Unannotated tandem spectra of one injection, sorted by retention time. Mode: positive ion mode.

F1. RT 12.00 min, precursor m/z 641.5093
```text
m/z 283.259 intensidad 5.3
m/z 641.511 intensidad 100.0
```

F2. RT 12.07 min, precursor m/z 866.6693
```text
m/z 593.266 intensidad 2.2
m/z 866.670 intensidad 100.0
```

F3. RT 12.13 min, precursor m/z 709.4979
```text
m/z 359.256 intensidad 5.1
m/z 641.509 intensidad 100.0
m/z 642.511 intensidad 30.1
m/z 643.519 intensidad 10.1
```

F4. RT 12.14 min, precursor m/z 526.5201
```text
m/z 270.281 intensidad 59.7
m/z 271.285 intensidad 13.5
m/z 283.262 intensidad 78.8
m/z 284.268 intensidad 13.0
m/z 288.290 intensidad 5.2
m/z 523.603 intensidad 42.8
m/z 524.607 intensidad 8.2
m/z 526.520 intensidad 100.0
```

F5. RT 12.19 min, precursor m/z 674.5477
```text
m/z 394.306 intensidad 21.9
m/z 395.312 intensidad 6.5
m/z 674.550 intensidad 100.0
```

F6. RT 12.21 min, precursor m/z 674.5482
```text
m/z 394.310 intensidad 11.5
m/z 395.312 intensidad 2.4
m/z 674.550 intensidad 100.0
```

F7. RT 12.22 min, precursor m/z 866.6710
```text
m/z 784.486 intensidad 2.6
m/z 807.602 intensidad 1.2
m/z 866.671 intensidad 100.0
```

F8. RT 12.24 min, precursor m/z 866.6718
```text
m/z 784.492 intensidad 1.7
m/z 807.602 intensidad 1.6
m/z 866.671 intensidad 100.0
```

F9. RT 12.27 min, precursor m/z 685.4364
```text
m/z 683.550 intensidad 5.2
m/z 685.436 intensidad 100.0
```

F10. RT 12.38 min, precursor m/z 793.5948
```text
m/z 473.164 intensidad 3.0
m/z 491.370 intensidad 4.2
m/z 513.354 intensidad 8.1
m/z 621.484 intensidad 4.5
m/z 622.485 intensidad 3.8
m/z 793.597 intensidad 100.0
```

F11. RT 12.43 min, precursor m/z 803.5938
```text
m/z 187.035 intensidad 46.3
m/z 188.039 intensidad 6.3
m/z 639.546 intensidad 74.9
m/z 640.553 intensidad 34.8
m/z 641.550 intensidad 8.7
m/z 803.594 intensidad 100.0
```

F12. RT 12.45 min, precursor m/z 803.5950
```text
m/z 187.036 intensidad 46.2
m/z 188.039 intensidad 4.2
m/z 205.043 intensidad 4.6
m/z 639.549 intensidad 75.3
m/z 640.549 intensidad 32.4
m/z 641.551 intensidad 9.5
m/z 661.425 intensidad 2.5
m/z 800.465 intensidad 3.6
m/z 803.596 intensidad 100.0
```

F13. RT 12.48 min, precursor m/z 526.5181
```text
m/z 88.076 intensidad 3.0
m/z 270.278 intensidad 76.4
m/z 271.281 intensidad 17.4
m/z 283.263 intensidad 78.5
m/z 284.267 intensidad 20.0
m/z 288.289 intensidad 9.1
m/z 523.601 intensidad 26.6
m/z 524.602 intensidad 8.1
m/z 526.519 intensidad 100.0
```

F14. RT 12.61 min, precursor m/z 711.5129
```text
m/z 90.976 intensidad 7.2
m/z 115.959 intensidad 3.6
m/z 327.225 intensidad 3.7
m/z 573.490 intensidad 8.2
m/z 643.528 intensidad 100.0
m/z 644.530 intensidad 46.2
m/z 645.533 intensidad 11.3
m/z 709.489 intensidad 4.3
```

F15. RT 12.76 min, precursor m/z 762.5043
```text
m/z 101.072 intensidad 3.8
m/z 120.966 intensidad 42.4
m/z 121.100 intensidad 2.3
m/z 123.114 intensidad 2.7
m/z 137.129 intensidad 2.5
m/z 138.978 intensidad 2.0
m/z 145.996 intensidad 5.2
m/z 164.007 intensidad 100.0
m/z 165.012 intensidad 3.2
m/z 182.017 intensidad 3.6
m/z 263.231 intensidad 7.3
m/z 439.224 intensidad 14.6
m/z 440.225 intensidad 3.4
m/z 457.232 intensidad 8.1
m/z 482.266 intensidad 2.4
m/z 599.505 intensidad 62.7
m/z 600.508 intensidad 23.1
m/z 601.507 intensidad 6.2
m/z 621.486 intensidad 93.1
m/z 622.491 intensidad 38.6
m/z 623.484 intensidad 5.8
m/z 639.492 intensidad 4.5
m/z 719.465 intensidad 55.1
m/z 720.466 intensidad 28.2
m/z 721.466 intensidad 6.1
m/z 759.628 intensidad 2.4
m/z 762.506 intensidad 93.2
```

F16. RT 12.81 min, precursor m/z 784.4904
```text
m/z 167.979 intensidad 6.6
m/z 184.073 intensidad 6.2
m/z 185.990 intensidad 6.8
m/z 325.215 intensidad 9.8
m/z 439.218 intensidad 8.2
m/z 440.222 intensidad 4.0
m/z 504.244 intensidad 14.2
m/z 505.252 intensidad 4.7
m/z 506.262 intensidad 2.5
m/z 643.520 intensidad 2.6
m/z 781.618 intensidad 2.5
m/z 782.570 intensidad 3.1
m/z 784.489 intensidad 100.0
```

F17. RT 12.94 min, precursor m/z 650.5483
```text
m/z 372.327 intensidad 10.8
m/z 394.308 intensidad 43.2
m/z 395.312 intensidad 16.0
m/z 647.451 intensidad 5.2
m/z 650.550 intensidad 100.0
```

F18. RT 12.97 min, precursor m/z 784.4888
```text
m/z 124.086 intensidad 1.7
m/z 124.935 intensidad 1.1
m/z 167.979 intensidad 7.9
m/z 184.071 intensidad 6.1
m/z 185.989 intensidad 3.8
m/z 325.210 intensidad 9.6
m/z 326.214 intensidad 2.4
m/z 439.221 intensidad 13.1
m/z 440.224 intensidad 2.0
m/z 461.201 intensidad 3.8
m/z 482.266 intensidad 1.5
m/z 504.248 intensidad 11.7
m/z 505.253 intensidad 2.5
m/z 741.441 intensidad 2.6
m/z 742.447 intensidad 1.0
m/z 782.564 intensidad 1.2
m/z 784.488 intensidad 100.0
```

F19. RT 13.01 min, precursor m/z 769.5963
```text
m/z 195.097 intensidad 3.6
m/z 489.354 intensidad 7.2
m/z 513.349 intensidad 8.1
m/z 576.502 intensidad 3.1
m/z 599.492 intensidad 2.8
m/z 769.594 intensidad 100.0
```

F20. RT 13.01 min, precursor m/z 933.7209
```text
m/z 164.007 intensidad 6.6
m/z 319.225 intensidad 4.2
m/z 599.506 intensidad 2.1
m/z 621.488 intensidad 3.0
m/z 622.489 intensidad 3.8
m/z 637.481 intensidad 7.8
m/z 638.482 intensidad 4.4
m/z 639.497 intensidad 1.5
m/z 653.473 intensidad 3.5
m/z 719.468 intensidad 4.0
m/z 720.469 intensidad 2.0
m/z 762.503 intensidad 16.1
m/z 763.509 intensidad 9.4
m/z 764.508 intensidad 3.0
m/z 784.486 intensidad 3.9
m/z 785.483 intensidad 3.9
m/z 929.731 intensidad 1.3
m/z 931.705 intensidad 4.2
m/z 933.718 intensidad 100.0
```

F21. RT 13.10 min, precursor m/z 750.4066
```text
m/z 148.998 intensidad 2.4
m/z 625.514 intensidad 3.1
m/z 709.382 intensidad 100.0
m/z 710.385 intensidad 35.2
m/z 711.378 intensidad 47.4
m/z 712.385 intensidad 16.5
m/z 713.356 intensidad 3.1
```

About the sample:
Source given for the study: food metagenome
Mass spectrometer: maXis
Material: food and beverage
Method: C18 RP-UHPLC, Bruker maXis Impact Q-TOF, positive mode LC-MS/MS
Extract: ethanol
Title: Global Foodomics dataset 3500
MassIVE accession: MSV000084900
